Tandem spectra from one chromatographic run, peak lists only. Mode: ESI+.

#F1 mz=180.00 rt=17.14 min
mass_to_charge=73.026 | int=863; mass_to_charge=97.944 | int=1000; mass_to_charge=108.081 | int=750

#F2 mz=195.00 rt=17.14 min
mass_to_charge=65.038 | int=211; mass_to_charge=67.055 | int=161; mass_to_charge=77.038 | int=740
mass_to_charge=89.063 | int=495; mass_to_charge=95.049 | int=737; mass_to_charge=107.049 | int=90
mass_to_charge=108.044 | int=136; mass_to_charge=121.031 | int=1000; mass_to_charge=133.083 | int=101
mass_to_charge=135.042 | int=203; mass_to_charge=149.057 | int=534; mass_to_charge=149.068 | int=213
mass_to_charge=167.072 | int=966; mass_to_charge=177.170 | int=175

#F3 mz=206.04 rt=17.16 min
mass_to_charge=57.932 | int=475; mass_to_charge=73.027 | int=1000; mass_to_charge=88.080 | int=879
mass_to_charge=123.080 | int=520

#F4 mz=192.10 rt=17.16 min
mass_to_charge=192.135 | int=1000

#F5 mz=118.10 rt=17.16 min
mass_to_charge=55.935 | int=130; mass_to_charge=57.936 | int=65; mass_to_charge=58.064 | int=1000
mass_to_charge=59.072 | int=298; mass_to_charge=59.930 | int=147; mass_to_charge=61.927 | int=180
mass_to_charge=72.940 | int=81; mass_to_charge=76.929 | int=398

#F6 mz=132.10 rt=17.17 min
mass_to_charge=55.938 | int=95; mass_to_charge=56.050 | int=48; mass_to_charge=62.928 | int=1000
mass_to_charge=72.939 | int=41; mass_to_charge=90.900 | int=239; mass_to_charge=103.951 | int=157
mass_to_charge=103.960 | int=65

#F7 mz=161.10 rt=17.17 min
mass_to_charge=73.928 | int=305; mass_to_charge=118.036 | int=43; mass_to_charge=119.090 | int=64
mass_to_charge=161.103 | int=1000

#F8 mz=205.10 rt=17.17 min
mass_to_charge=65.038 | int=161; mass_to_charge=123.082 | int=1000; mass_to_charge=128.064 | int=76
mass_to_charge=149.024 | int=407

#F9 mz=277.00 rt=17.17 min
mass_to_charge=55.053 | int=70; mass_to_charge=73.024 | int=161; mass_to_charge=87.048 | int=88
mass_to_charge=111.875 | int=298; mass_to_charge=135.922 | int=110; mass_to_charge=201.127 | int=133
mass_to_charge=217.859 | int=555; mass_to_charge=231.088 | int=1000; mass_to_charge=235.167 | int=288

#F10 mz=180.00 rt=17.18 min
mass_to_charge=73.024 | int=401; mass_to_charge=108.078 | int=1000; mass_to_charge=134.092 | int=362

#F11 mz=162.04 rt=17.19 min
mass_to_charge=57.935 | int=90; mass_to_charge=70.067 | int=127; mass_to_charge=72.041 | int=56
mass_to_charge=73.028 | int=1000; mass_to_charge=88.084 | int=148; mass_to_charge=116.071 | int=666
mass_to_charge=132.080 | int=45; mass_to_charge=144.062 | int=220; mass_to_charge=146.096 | int=198

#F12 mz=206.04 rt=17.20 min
mass_to_charge=73.029 | int=156; mass_to_charge=188.086 | int=1000

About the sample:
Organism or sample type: Mus musculus
Acquired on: ABI Sciex 5600 TripleTOF
Preparation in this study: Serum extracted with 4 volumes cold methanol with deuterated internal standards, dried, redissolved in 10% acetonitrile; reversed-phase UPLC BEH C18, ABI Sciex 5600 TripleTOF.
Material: serum
Treatment: PCB126
Genotype: wild type
Sample: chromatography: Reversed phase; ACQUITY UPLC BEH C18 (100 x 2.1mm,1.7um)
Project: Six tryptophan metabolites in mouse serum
